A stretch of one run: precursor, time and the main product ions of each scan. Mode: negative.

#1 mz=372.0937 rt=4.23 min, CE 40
strong (>30%): 66.043 122.025 133.965 214.970 215.018 249.064 301.002 372.099

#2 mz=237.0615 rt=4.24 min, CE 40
strong (>30%): 67.079 118.864 132.991 143.159 152.996 159.111

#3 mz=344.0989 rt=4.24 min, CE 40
strong (>30%): 217.234 300.989
medium (5-30%): 262.038 276.125

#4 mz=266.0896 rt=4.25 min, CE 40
strong (>30%): 150.041 219.845 266.090
medium (5-30%): 108.020 133.015 176.058 181.898 217.869 217.895
weak (<5%): 126.031

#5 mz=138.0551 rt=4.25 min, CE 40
strong (>30%): 58.391 59.538 62.326 62.357 63.708 70.842 93.394

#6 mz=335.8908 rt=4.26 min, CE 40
strong (>30%): 261.893 300.980
medium (5-30%): 63.073 172.132 282.310

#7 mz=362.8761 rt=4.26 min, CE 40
strong (>30%): 99.926 158.979 181.914 215.094 300.993 323.043

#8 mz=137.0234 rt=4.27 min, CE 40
strong (>30%): 50.736 50.981 84.634 114.339 116.682 117.482

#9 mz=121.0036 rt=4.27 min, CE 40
strong (>30%): 73.647 88.466 99.077

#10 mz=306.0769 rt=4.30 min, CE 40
strong (>30%): 215.948
medium (5-30%): 144.046 215.974 236.963 300.976 301.010

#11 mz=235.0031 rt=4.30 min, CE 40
strong (>30%): 215.487 215.514
medium (5-30%): 55.876 56.136 58.615 60.109 62.398 62.687 166.926

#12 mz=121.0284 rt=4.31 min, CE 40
strong (>30%): 121.028
medium (5-30%): 62.448 111.350 114.776

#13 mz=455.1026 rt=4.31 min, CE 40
strong (>30%): 112.986 214.103 214.149 301.000 338.385

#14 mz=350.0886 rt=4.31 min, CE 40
strong (>30%): 144.047 300.984
medium (5-30%): 150.043 159.113 236.791 340.809

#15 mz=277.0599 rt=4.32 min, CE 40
strong (>30%): 62.357 220.566
medium (5-30%): 58.102 62.176 63.058 74.292 105.382 217.526 217.770

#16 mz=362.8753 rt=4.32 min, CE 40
strong (>30%): 215.025
medium (5-30%): 99.926 215.050 295.107 300.979 301.014 301.069

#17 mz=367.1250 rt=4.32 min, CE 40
strong (>30%): 298.187 300.967 301.010 367.130
medium (5-30%): 69.985 106.888 119.038 277.842 302.288 335.074

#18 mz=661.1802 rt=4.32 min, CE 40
strong (>30%): 67.098 88.935 93.066 169.814 247.238 252.295 301.006 392.206 396.734 562.523

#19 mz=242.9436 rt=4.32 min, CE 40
strong (>30%): 146.960 174.956
medium (5-30%): 118.965

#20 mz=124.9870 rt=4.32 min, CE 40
strong (>30%): 62.416 62.959 87.249 96.538

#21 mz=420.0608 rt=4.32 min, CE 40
strong (>30%): 96.960 218.055
medium (5-30%): 107.099 151.017 186.825 300.976 375.841

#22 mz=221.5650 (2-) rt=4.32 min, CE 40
strong (>30%): 174.920 192.928
medium (5-30%): 59.013 71.013 152.980 153.017 153.553 158.924 202.915 254.417

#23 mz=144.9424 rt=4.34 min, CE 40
strong (>30%): 51.688 58.170 62.391 64.607 111.661 123.942 128.691

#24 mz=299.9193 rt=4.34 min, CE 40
strong (>30%): 218.233 218.259
medium (5-30%): 187.942 231.933

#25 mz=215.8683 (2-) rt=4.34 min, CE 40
strong (>30%): 125.872 157.862 300.983
medium (5-30%): 192.358

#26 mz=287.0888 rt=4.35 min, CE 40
strong (>30%): 66.094 76.898 149.893 157.077 184.911 215.163 218.984 241.085 264.118

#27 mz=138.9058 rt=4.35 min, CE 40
strong (>30%): 62.363 71.351 72.881 76.666 79.169 112.850 130.255

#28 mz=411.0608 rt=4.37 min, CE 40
strong (>30%): 216.183
medium (5-30%): 96.960 117.972 176.998 300.970 301.009

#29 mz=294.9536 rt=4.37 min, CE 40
strong (>30%): 59.013 71.013 89.024 113.025 130.984 158.980 164.928 193.766 216.158

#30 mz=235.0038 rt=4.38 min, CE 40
strong (>30%): 75.008 130.019 138.930 166.924

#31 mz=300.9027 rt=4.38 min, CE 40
strong (>30%): 164.927 220.569
medium (5-30%): 53.663 155.421 235.536 279.461

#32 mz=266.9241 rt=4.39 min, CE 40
strong (>30%): 151.027 216.058
medium (5-30%): 64.043 64.938 142.947 150.043 151.047 170.943 198.939

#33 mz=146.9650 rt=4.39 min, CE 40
strong (>30%): 61.550 62.415 75.948 87.568 90.005 103.876 133.517

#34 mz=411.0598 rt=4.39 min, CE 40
strong (>30%): 96.960 301.005 411.065
medium (5-30%): 65.895 125.898 135.852 159.012 202.015 235.735 262.005

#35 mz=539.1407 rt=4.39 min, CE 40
strong (>30%): 50.033 172.061 300.983 314.715

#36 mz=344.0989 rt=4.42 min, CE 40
strong (>30%): 59.013 59.087 85.018 178.202 201.813 289.123 300.988 302.904 344.102

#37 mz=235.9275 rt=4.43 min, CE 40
strong (>30%): 51.254 53.615 62.837 65.475 152.998 168.181 181.747 217.583 221.572 221.596

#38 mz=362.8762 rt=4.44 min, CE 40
strong (>30%): 219.988 220.014 300.993

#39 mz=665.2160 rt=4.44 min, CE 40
strong (>30%): 214.179
medium (5-30%): 148.998 207.925 214.205 300.977 305.823 386.393 457.085 487.290 629.118

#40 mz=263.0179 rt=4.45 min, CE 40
strong (>30%): 214.138
medium (5-30%): 52.037 83.956 244.846

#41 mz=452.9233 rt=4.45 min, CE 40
strong (>30%): 104.864 112.985 214.067 214.111 214.163

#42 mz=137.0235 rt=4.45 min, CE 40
strong (>30%): 57.724 62.358 89.723

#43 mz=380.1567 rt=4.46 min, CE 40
strong (>30%): 54.936 59.013 111.030 243.805 300.973 307.161 380.162
medium (5-30%): 56.024

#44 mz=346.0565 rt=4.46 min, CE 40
strong (>30%): 78.959 215.888 301.003
medium (5-30%): 133.933 270.782

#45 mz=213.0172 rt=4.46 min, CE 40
strong (>30%): 87.008 124.950 144.992 145.051 150.915 168.926 213.019

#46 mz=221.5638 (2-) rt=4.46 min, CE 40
strong (>30%): 153.018 174.920 192.929
medium (5-30%): 92.996 108.478 158.927 193.929 202.915 259.634 300.987

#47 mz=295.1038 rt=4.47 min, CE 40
strong (>30%): 59.013 295.104
medium (5-30%): 71.013 89.024 119.035 130.984 136.932 158.979 164.928

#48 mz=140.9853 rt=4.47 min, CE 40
strong (>30%): 62.410 62.742 70.160 72.438 108.537

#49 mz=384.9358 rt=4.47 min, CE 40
strong (>30%): 92.920 112.986 136.910 160.081 180.901 233.086 300.988
medium (5-30%): 112.978 366.148

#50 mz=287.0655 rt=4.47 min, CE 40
strong (>30%): 92.927 157.079 202.814 218.986 219.082 241.086

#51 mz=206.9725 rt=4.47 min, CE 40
strong (>30%): 118.992 162.982 206.972
medium (5-30%): 75.002 161.044
weak (<5%): 73.029 92.995 192.044

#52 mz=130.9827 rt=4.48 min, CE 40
strong (>30%): 59.627 62.383 69.453 76.652 80.653 109.652 125.663

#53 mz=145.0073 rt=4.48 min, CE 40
strong (>30%): 51.055 66.899 90.697 115.491

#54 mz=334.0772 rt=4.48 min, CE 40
strong (>30%): 150.041 266.090
medium (5-30%): 56.919 184.052 334.082

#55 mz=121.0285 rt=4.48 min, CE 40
strong (>30%): 121.029
medium (5-30%): 60.183 60.914 62.450

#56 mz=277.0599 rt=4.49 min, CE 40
strong (>30%): 215.260
medium (5-30%): 58.595 62.402 76.949 108.293 111.702

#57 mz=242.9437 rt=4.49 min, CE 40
strong (>30%): 146.960 174.956
medium (5-30%): 118.965 217.950
weak (<5%): 87.008 217.924

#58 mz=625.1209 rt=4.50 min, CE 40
strong (>30%): 90.045 103.116 179.058 212.171 235.787 241.013 301.004

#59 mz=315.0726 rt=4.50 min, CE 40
strong (>30%): 108.020 152.011 153.020 315.073
medium (5-30%): 88.895 109.029 215.792 215.812 287.828 300.986

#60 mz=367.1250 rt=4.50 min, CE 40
strong (>30%): 68.052 146.113 249.066 300.999 367.129

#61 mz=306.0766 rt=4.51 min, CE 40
strong (>30%): 144.046 215.931
medium (5-30%): 215.997 260.951

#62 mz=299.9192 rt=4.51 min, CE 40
strong (>30%): 61.156 76.829 187.943 216.080 221.584 221.606 231.935
medium (5-30%): 56.176 72.294

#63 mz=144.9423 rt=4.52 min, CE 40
strong (>30%): 62.362 75.663 89.720 108.653

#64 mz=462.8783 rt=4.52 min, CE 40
strong (>30%): 71.039 214.042 214.076 214.091 254.245 300.973 412.868

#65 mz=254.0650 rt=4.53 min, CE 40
strong (>30%): 215.086
medium (5-30%): 53.145 62.404 64.240 65.774 73.846 125.267 160.885 239.370 254.069

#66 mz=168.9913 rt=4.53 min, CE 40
strong (>30%): 96.961 97.029 112.956 125.024 140.951 168.991
medium (5-30%): 110.975 120.990 124.959 148.985

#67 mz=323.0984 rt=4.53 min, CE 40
strong (>30%): 55.900 78.958 98.048 186.932 236.036 251.249 288.335 300.988 323.103

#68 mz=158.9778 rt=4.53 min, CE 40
strong (>30%): 102.988 130.983
medium (5-30%): 86.993 114.988 158.979
weak (<5%): 68.995 70.998 92.995

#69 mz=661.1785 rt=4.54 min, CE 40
strong (>30%): 121.899 164.067 250.844 301.000 581.878 646.431

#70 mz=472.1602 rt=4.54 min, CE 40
strong (>30%): 62.363 219.305 219.332 254.409 383.802 472.161
medium (5-30%): 52.246 76.615 154.510 183.320

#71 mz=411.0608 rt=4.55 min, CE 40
strong (>30%): 96.959 215.920 411.061
medium (5-30%): 79.957 140.996 196.057 215.894 241.004 300.999 308.281

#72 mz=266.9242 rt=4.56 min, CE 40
strong (>30%): 150.041 151.026 151.046
medium (5-30%): 108.020 133.016 134.021 217.752

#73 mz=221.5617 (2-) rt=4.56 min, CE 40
strong (>30%): 103.920 153.018 174.920 192.929 219.687
medium (5-30%): 62.361 92.995 119.906 206.024 300.981

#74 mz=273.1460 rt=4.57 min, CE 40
strong (>30%): 61.931 121.163 127.143 147.808 158.909 198.769 226.879

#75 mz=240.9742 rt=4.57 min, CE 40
strong (>30%): 104.954 150.915 153.057 168.927 173.046 196.986 212.916
medium (5-30%): 67.055 68.995 194.908

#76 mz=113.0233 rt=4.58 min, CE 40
strong (>30%): 54.948 61.676 62.386 66.307 86.650 106.266

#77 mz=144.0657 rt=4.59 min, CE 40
strong (>30%): 58.485 62.398 62.401 90.390 116.905

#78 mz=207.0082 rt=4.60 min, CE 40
strong (>30%): 118.992 162.982
medium (5-30%): 75.002 92.996 161.045
weak (<5%): 73.029 139.003 146.988 178.052

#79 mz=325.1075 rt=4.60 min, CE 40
strong (>30%): 217.043 325.108
medium (5-30%): 115.088 123.045 124.008 195.045 203.093 217.023 223.041 301.000

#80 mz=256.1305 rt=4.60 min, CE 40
strong (>30%): 217.029 219.848 256.130
medium (5-30%): 51.997 102.055

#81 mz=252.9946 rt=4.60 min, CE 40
strong (>30%): 217.065
medium (5-30%): 100.978 163.003 173.188 206.992 217.091

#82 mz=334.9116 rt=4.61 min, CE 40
strong (>30%): 125.025 142.947 150.043 151.026 198.939 218.962 267.097 300.987
medium (5-30%): 98.956 124.039

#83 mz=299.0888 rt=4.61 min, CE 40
strong (>30%): 112.040 114.921 135.031 137.024 156.031 179.979 196.832 216.053 216.092 299.089

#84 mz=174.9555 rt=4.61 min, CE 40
strong (>30%): 118.965 146.960
medium (5-30%): 174.956

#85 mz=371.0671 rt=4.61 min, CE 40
strong (>30%): 135.030 300.996
medium (5-30%): 283.902 299.050

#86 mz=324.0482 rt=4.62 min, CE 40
strong (>30%): 150.042 213.924 213.951 266.094 301.005
medium (5-30%): 52.033 138.125 192.832 264.812

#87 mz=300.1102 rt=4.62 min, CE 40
strong (>30%): 136.041 187.944 216.037 216.094 231.934 300.115

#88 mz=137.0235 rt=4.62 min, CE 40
strong (>30%): 62.360 102.567 114.987 129.357

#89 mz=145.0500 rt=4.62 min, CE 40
strong (>30%): 52.288 62.380 66.033 84.583 90.777 124.395 131.506

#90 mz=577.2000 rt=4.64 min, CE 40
strong (>30%): 62.475 300.991
medium (5-30%): 51.614 60.374 64.881 139.604 244.556 251.442 531.204

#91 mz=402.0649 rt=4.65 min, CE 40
strong (>30%): 61.951 78.959 150.043 266.093 300.967 301.008 334.082
medium (5-30%): 63.952

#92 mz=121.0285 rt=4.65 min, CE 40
strong (>30%): 121.029
medium (5-30%): 85.595
weak (<5%): 54.865 73.975

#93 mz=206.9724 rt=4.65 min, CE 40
strong (>30%): 118.992 162.982 206.972
medium (5-30%): 75.002 92.996 135.033 161.045 162.058 178.050 190.051

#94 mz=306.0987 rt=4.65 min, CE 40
strong (>30%): 144.045 213.865
medium (5-30%): 128.036 143.047 213.839 301.008
weak (<5%): 185.236 303.147

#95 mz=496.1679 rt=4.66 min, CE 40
strong (>30%): 159.048 300.999 383.125
medium (5-30%): 125.829 160.899 231.957

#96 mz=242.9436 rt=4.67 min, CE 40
strong (>30%): 146.960 174.955
medium (5-30%): 87.008 118.965
weak (<5%): 93.034

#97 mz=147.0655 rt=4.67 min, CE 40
strong (>30%): 62.476 62.479 74.391 93.255

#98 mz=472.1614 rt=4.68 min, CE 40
strong (>30%): 300.996 472.165
medium (5-30%): 123.851 178.068 350.725

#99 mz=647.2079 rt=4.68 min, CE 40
strong (>30%): 53.085 59.013 71.013 83.110 243.051 267.896 300.975 301.039 453.436 647.206

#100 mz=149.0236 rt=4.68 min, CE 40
strong (>30%): 54.590 55.338 62.373 146.409

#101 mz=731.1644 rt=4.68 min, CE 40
strong (>30%): 111.024 300.992 570.915 706.706

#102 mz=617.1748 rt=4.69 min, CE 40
strong (>30%): 71.013 141.991 153.018 243.051 301.009 424.075 535.627 617.173

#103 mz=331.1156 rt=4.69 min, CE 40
strong (>30%): 89.024 125.023 137.023 149.996 168.006 263.017
medium (5-30%): 124.017 153.020 181.015 313.060

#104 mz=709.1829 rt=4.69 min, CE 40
strong (>30%): 217.763 300.986
medium (5-30%): 332.317 373.068

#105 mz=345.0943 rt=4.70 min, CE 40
strong (>30%): 96.960 111.020 213.052 218.883
medium (5-30%): 59.070 75.982 142.948 151.052 300.984

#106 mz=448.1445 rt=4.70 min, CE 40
strong (>30%): 122.025 300.979 301.021
medium (5-30%): 66.987 380.160 397.024

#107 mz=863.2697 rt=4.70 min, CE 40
strong (>30%): 99.128 210.764 216.901 300.945 300.973 301.013 450.112

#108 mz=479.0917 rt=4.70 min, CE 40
strong (>30%): 128.035 300.967 301.008
medium (5-30%): 240.103 338.913

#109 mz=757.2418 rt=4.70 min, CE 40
strong (>30%): 300.976 709.775
medium (5-30%): 54.013 73.939 461.013 573.701

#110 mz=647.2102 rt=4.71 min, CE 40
strong (>30%): 71.013 101.024 113.024 150.173 153.017 243.052 273.063 300.983 350.100 644.606

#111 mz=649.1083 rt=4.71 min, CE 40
strong (>30%): 179.111 291.203 300.995 308.663 649.104

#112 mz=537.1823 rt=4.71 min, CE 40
strong (>30%): 215.907
medium (5-30%): 165.080 291.244 300.979 305.114 347.878 412.759 480.063

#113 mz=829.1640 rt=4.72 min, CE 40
strong (>30%): 110.875 159.021 244.721 300.975 301.017 437.282 670.024 710.506

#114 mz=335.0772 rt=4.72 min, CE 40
strong (>30%): 125.025 151.025 177.021 267.073 300.975
medium (5-30%): 59.013 125.016 198.939 249.121 301.017

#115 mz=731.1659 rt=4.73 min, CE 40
strong (>30%): 62.474 300.999 709.956
medium (5-30%): 51.387 53.258 62.471 75.273 166.682 270.542 589.848

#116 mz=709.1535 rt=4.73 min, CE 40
strong (>30%): 300.981
medium (5-30%): 159.153 159.168 237.787 415.103

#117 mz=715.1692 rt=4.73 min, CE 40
strong (>30%): 300.977 710.189
medium (5-30%): 240.936 301.018

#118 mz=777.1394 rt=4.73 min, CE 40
strong (>30%): 214.166 214.193 300.987
medium (5-30%): 322.938 475.487 485.439 560.279 664.672

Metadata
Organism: Triticum aestivum
Acquired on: Thermo Q Exactive HF-X Orbitrap
Method: negative polarity, C18
Material: grain
Strain: Zhengmai 7698
Extract: 80% methanol
This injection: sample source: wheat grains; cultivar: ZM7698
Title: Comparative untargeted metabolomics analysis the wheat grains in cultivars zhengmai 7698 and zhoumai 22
